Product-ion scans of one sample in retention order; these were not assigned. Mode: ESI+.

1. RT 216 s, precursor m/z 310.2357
dominant (>70%):
291.1935 293.2201 310.2375
major (30-70%):
189.1303 291.1525 292.2201 293.1396 308.2161
minor (10-30%):
125.0961 177.1244 211.1651 215.1416 275.1939 294.2231

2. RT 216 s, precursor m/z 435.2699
dominant (>70%):
435.2673
minor (10-30%):
99.0792 107.0518 167.0699 173.0571 283.1701 307.1679 308.1732 329.1730 349.1767 379.2319 403.1243 417.2426 433.2436

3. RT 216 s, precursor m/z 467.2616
dominant (>70%):
467.2640
major (30-70%):
465.2483
minor (10-30%):
139.0478 249.1139 253.1071 309.1624 351.1747
trace (<10%):
111.0739 139.0706 156.0733 286.1939 314.1289 335.1882 431.2441

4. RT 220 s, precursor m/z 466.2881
dominant (>70%):
466.2904
minor (10-30%):
420.2906
trace (<10%):
107.0830 149.1296 226.1237 237.1099 238.1443 249.1086 251.1343 291.1526 307.0856 307.1501 309.1759 433.2585

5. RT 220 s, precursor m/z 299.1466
dominant (>70%):
107.0485 133.0640 177.0905 299.1449
major (30-70%):
182.1519 191.0980 239.2326 257.2513 281.1702 297.1508
minor (10-30%):
175.1528 191.0727 197.0985 209.1149

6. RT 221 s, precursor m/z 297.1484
dominant (>70%):
133.0641 191.1074
major (30-70%):
123.0413 195.0714 211.0746 257.2480
minor (10-30%):
121.1026 179.0836 212.0772 237.2320 239.0959 277.1280 279.1744 279.2081

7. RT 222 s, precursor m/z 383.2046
dominant (>70%):
381.2224 383.2083
major (30-70%):
225.1093 381.1801
minor (10-30%):
117.0903 127.0935 137.0969 220.2060 221.1484 264.0772 307.1518 349.2085 363.2085 367.2545

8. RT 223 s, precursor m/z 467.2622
dominant (>70%):
467.2607
major (30-70%):
465.2448
minor (10-30%):
251.1619 351.1731
trace (<10%):
99.0427 149.0927 165.0884 166.0587 191.1054 265.1450 280.1202 391.2074 407.2025 449.2135

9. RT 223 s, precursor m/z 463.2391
dominant (>70%):
463.2446
major (30-70%):
251.1209 445.2941 461.2403
minor (10-30%):
183.0655 201.0534 210.1531 252.1330 261.1274 269.1787 353.0591 410.2475 424.1067 427.2271

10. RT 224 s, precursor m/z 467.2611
dominant (>70%):
467.2629
major (30-70%):
465.2468
minor (10-30%):
251.1219
trace (<10%):
139.0536 167.0697 173.1182 177.1286 209.1123 249.1733 267.1529 297.1284 368.1874 423.1733 449.2742

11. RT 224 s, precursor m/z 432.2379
dominant (>70%):
287.1491
major (30-70%):
155.1038 173.1189 176.0733 195.1080 260.1527 323.1597 413.2182 430.3031
minor (10-30%):
141.0944 172.0987 174.1195 191.1455 277.1103

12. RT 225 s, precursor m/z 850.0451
dominant (>70%):
808.0116
major (30-70%):
850.0569
minor (10-30%):
181.0511 191.0767 207.0724 271.9293 563.9761 675.9983 809.0090
trace (<10%):
175.0367 209.0834 248.9247 295.1108 583.9735

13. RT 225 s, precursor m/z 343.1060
dominant (>70%):
181.0415
major (30-70%):
163.0678 307.1868
minor (10-30%):
105.0137 106.0354 125.0518 137.0646 155.0782 182.0480 197.0604 209.0795 311.1378 325.1811 327.2629

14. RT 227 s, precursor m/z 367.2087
dominant (>70%):
365.1373 365.2065
major (30-70%):
267.1660 349.1914
minor (10-30%):
133.0860 151.0601 163.0501 165.0901 207.0720 225.1045 247.1401 299.0286 319.1986 348.1335

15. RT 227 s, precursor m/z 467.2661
dominant (>70%):
465.2617
minor (10-30%):
95.0811 136.1235 139.0544 155.0679 165.0616 205.0814 207.1138 265.1617 333.1475 351.2003 353.1866 409.2240 422.3253

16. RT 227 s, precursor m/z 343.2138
dominant (>70%):
181.0508
major (30-70%):
133.0892 149.1005 161.0680 163.0856 164.0733 167.0751 232.1399 298.2702 305.0527
minor (10-30%):
205.1314 253.1865 325.2629 341.1782

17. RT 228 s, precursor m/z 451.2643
dominant (>70%):
451.2610
major (30-70%):
449.2508
minor (10-30%):
251.1264
trace (<10%):
121.0415 137.0572 151.0772 167.0738 208.0764 279.1206 300.0957 305.1779 394.1788 405.2600 449.2923

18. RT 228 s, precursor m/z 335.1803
dominant (>70%):
176.0770 333.1703
major (30-70%):
147.1194 156.0849 161.0979 205.0943 252.1615 257.1209 271.2035 316.1618
minor (10-30%):
111.0464 177.1257 223.1698 237.1176

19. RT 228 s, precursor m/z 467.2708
dominant (>70%):
467.2740
major (30-70%):
465.2524
trace (<10%):
139.0473 153.0928 167.0654 171.0736 193.1245 221.1208 259.1351 265.1406 408.2148 420.2828 449.2778 451.2686

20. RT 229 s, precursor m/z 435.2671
dominant (>70%):
435.2661
minor (10-30%):
167.0674 417.2219 433.2219 433.2524
trace (<10%):
181.0482 205.1115 217.0884 225.0666 289.1694 307.1816 375.2014 389.2023 417.2502

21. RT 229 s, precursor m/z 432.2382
dominant (>70%):
432.2407
major (30-70%):
240.1057
minor (10-30%):
95.0841 125.0584 167.1111 173.1142 177.1316 213.1071 231.1223 271.1009 359.1009 399.1995 414.2099 415.2430

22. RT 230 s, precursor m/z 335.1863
dominant (>70%):
335.1834
trace (<10%):
99.0459 159.1178 164.0712 167.0720 173.0789 176.1426 181.0709 192.0676 225.0976 231.1281 275.2007 317.1734 333.1297

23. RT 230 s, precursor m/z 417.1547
dominant (>70%):
181.0565 191.0733
major (30-70%):
163.0819 167.0738 205.0922 263.1014
minor (10-30%):
99.0492 151.0368 176.0953 233.0873 236.0718 239.0888 297.1155 401.1670

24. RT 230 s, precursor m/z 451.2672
dominant (>70%):
449.2405
minor (10-30%):
152.0816 160.0775 221.0847 225.1162 260.1680 282.0793 287.0516 335.1697 353.2349 364.2650 389.2052 391.2198 449.1597

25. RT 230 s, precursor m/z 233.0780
dominant (>70%):
233.0820
minor (10-30%):
133.0638 156.0877 165.1273 173.0684 191.0934 225.1244

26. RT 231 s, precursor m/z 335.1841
dominant (>70%):
335.1870
minor (10-30%):
333.2060
trace (<10%):
99.0493 107.0875 130.0618 178.0948 207.0628 207.1045 277.1560 284.0927 290.1652 316.2179 319.2062 333.0934

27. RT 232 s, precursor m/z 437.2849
dominant (>70%):
437.2894
minor (10-30%):
435.2584
trace (<10%):
165.1003 184.0721 226.1099 251.1776 256.0942 265.1495 265.2000 331.2347 399.2478 403.2218 417.2717 419.2442

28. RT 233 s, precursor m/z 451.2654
dominant (>70%):
451.2640
major (30-70%):
449.2554
minor (10-30%):
251.1641 393.2241
trace (<10%):
171.1262 230.1255 291.1614 293.1949 309.1653 333.1595 335.1826 431.2473 435.2979 449.2063

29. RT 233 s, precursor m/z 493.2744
dominant (>70%):
493.2740
major (30-70%):
491.2668
minor (10-30%):
113.0247 149.1384 167.0761 212.1432 227.1300 233.1158 251.1621 265.1448 267.1573 335.2216 457.2407 475.2477

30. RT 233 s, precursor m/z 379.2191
dominant (>70%):
379.2138
minor (10-30%):
93.0713 101.0555 129.0921 139.0540 195.1354 219.1029 235.1161 249.2006 255.1932 345.1753 377.1446 377.2042 377.2365

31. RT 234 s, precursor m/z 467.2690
dominant (>70%):
467.2708
major (30-70%):
465.2519
minor (10-30%):
251.1254
trace (<10%):
139.0516 153.1244 167.0687 167.1059 176.1173 191.1045 193.1227 251.1599 265.1434 347.1871 449.2981

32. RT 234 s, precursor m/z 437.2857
dominant (>70%):
437.2851
major (30-70%):
435.2668
minor (10-30%):
435.2361
trace (<10%):
157.1006 173.1172 183.0995 192.0812 205.1729 245.0827 293.1392 331.1943 405.2264 419.2551 420.2693

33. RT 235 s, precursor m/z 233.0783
dominant (>70%):
95.0892 171.0117
major (30-70%):
189.0614

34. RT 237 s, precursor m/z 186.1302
dominant (>70%):
163.1139
major (30-70%):
186.1304
minor (10-30%):
127.0938 145.1045 169.0942 170.0527 181.1321
trace (<10%):
110.1039 164.9060 167.1466

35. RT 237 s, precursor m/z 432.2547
dominant (>70%):
170.1209 311.2229
major (30-70%):
149.0934 205.1242 245.1424 249.0755 279.1546 293.2136 312.2310 375.2155 414.2402 415.2356 417.2603 432.2584

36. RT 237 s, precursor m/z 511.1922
dominant (>70%):
511.1914
major (30-70%):
508.3001 509.2804 509.3130
minor (10-30%):
99.0450 167.0693 171.1192 180.0794 192.1048 214.1205 317.1692 434.2290 457.2890 476.2363

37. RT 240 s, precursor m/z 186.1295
dominant (>70%):
163.1141
major (30-70%):
186.1275
minor (10-30%):
164.1167 167.1463 181.1299 182.1241

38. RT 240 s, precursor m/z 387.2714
dominant (>70%):
351.2221 351.2626 369.2500
major (30-70%):
137.1006 155.0711 167.0702 167.1124 183.0661 209.0983 233.1493 257.0950 277.2140 293.2191 369.2813

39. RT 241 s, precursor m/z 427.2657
dominant (>70%):
427.2671
minor (10-30%):
111.0449 275.1215 325.1896 425.2802
trace (<10%):
83.0503 118.0876 151.0390 156.0848 175.0733 191.1399 305.1140 324.1352 425.2172

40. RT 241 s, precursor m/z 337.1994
dominant (>70%):
337.1992
minor (10-30%):
335.1803 335.2152
trace (<10%):
133.0973 179.1067 181.0854 181.1282 191.1054 244.0633 275.1958 281.1917 319.2635 320.1585 321.1731

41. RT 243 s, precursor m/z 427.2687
dominant (>70%):
427.2729
major (30-70%):
241.0957 425.2099
minor (10-30%):
85.0263 117.0881 121.0616 125.0937 133.1010 154.1238 192.0681 207.1366 315.1406 369.1212 425.3038

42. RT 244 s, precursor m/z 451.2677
dominant (>70%):
451.2672
major (30-70%):
335.1796
minor (10-30%):
336.1864 393.2299 433.2576 449.2505
trace (<10%):
156.0766 251.1247 265.1040 291.1568 309.1653 349.1983 377.2007 378.1938

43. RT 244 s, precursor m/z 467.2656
dominant (>70%):
467.2698
major (30-70%):
251.1253
minor (10-30%):
449.2659 465.2549
trace (<10%):
139.0509 207.1004 211.1357 227.1319 249.1439 252.1283 265.1346 293.1336 447.2447 450.2914

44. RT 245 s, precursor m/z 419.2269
dominant (>70%):
227.1260 231.1235 245.1380 401.2112
major (30-70%):
157.0811 213.1108 417.1612
minor (10-30%):
99.0496 123.0459 167.0679 181.0462 193.0824 228.1264 402.2196

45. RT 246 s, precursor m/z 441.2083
dominant (>70%):
441.2054
minor (10-30%):
86.0956 107.0888 113.0671 165.1328 173.1319 177.0571 193.1599 205.1194 235.0948 267.1604 426.2781 439.1871 439.2309

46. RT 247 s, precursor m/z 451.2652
dominant (>70%):
451.2644
minor (10-30%):
251.1247 309.1637 335.1808 449.2554
trace (<10%):
211.1290 252.1282 291.1610 307.1575 307.1912 310.1735 336.1852 393.2176 435.2279

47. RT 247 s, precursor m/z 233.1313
dominant (>70%):
233.1347
major (30-70%):
203.0884
minor (10-30%):
99.9890 121.0998 191.0822 205.1011 215.1404 218.1114 219.1151 226.0473
trace (<10%):
99.0747

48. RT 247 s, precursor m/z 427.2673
dominant (>70%):
176.1098 295.1928 309.1117 351.2281 375.2512 391.2125 393.1266 425.2576
major (30-70%):
82.0707 111.0796 143.0668 165.1234 315.2057 334.2122

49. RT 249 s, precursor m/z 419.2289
dominant (>70%):
419.2349
major (30-70%):
181.0453 245.1396
minor (10-30%):
167.0690 174.0568 191.0697 207.1333 213.1154 227.1224 255.0665 265.1071 383.2179 402.2218 417.2182

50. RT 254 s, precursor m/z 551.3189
dominant (>70%):
549.3113 551.3210
minor (10-30%):
161.0674 233.1167 263.1232 275.1248 282.1717 291.1230 315.1158 435.2270 437.2401 537.3201 548.2975 549.3757

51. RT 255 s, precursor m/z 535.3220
dominant (>70%):
535.3221
minor (10-30%):
194.0873 265.1419 279.1480 419.2338 533.2977
trace (<10%):
191.0708 199.1412 245.1385 247.1666 267.1211 279.1984 335.2123 435.2301

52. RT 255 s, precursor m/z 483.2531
dominant (>70%):
481.2402 483.2585
minor (10-30%):
123.0408 131.0885 156.0781 181.0538 199.1164 199.1623 207.1310 210.1323 216.0789 265.1404 323.1283 462.2243

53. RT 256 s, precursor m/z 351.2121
dominant (>70%):
351.2159
minor (10-30%):
113.0940 120.0533 125.0567 223.1704 234.1687 253.1028 259.2086 296.1883 349.1906
trace (<10%):
165.0223 177.1182 297.1491 335.2300

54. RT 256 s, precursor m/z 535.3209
dominant (>70%):
535.3243
major (30-70%):
533.2820
minor (10-30%):
175.1161 265.1462
trace (<10%):
121.0613 169.0803 177.0501 189.0727 225.1475 245.0646 308.2197 309.1707 419.2409 519.3374

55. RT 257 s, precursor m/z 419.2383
dominant (>70%):
419.2426
major (30-70%):
417.2341
minor (10-30%):
167.0751 167.1153 181.0466 191.0733 221.0782 227.1315 318.1246 359.1734 401.2458 402.2744 417.1841 417.2692

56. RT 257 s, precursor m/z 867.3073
dominant (>70%):
455.2219
major (30-70%):
91.0553 162.0339 167.0694 191.0653 207.0649 246.1476 283.1510 385.1261 415.2408 437.1804 641.2123 695.3359 867.3122

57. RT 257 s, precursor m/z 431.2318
dominant (>70%):
245.1377
major (30-70%):
227.1275 415.2320
minor (10-30%):
189.1122 397.2187
trace (<10%):
97.1001 125.0955 171.0992 228.1339 246.1445 416.2372

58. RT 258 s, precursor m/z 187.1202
dominant (>70%):
187.1175
major (30-70%):
163.1112
minor (10-30%):
146.0612 170.1616 185.1661

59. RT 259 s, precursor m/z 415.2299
dominant (>70%):
99.0428 186.1134 193.0850 213.1078 245.0656 413.2083 413.2514 413.2742
major (30-70%):
144.1065 181.0479 345.0872 377.2701 396.2009 397.2522

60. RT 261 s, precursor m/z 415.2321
dominant (>70%):
415.2369
major (30-70%):
227.1284
minor (10-30%):
97.0986 125.0617 149.1300 167.0688 171.0992 181.0498 195.1455 217.1413 219.1355 260.1537 361.2427 398.2516

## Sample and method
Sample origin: Homo sapiens
Instrument: maXis
Preparation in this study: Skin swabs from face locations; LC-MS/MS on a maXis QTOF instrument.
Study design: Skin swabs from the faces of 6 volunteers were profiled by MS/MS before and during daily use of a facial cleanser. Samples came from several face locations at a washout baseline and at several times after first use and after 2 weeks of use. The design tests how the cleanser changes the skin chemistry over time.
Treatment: no cleanser (washout, water only)
Time: end of washout, week 4
Material: facial skin swab
Project: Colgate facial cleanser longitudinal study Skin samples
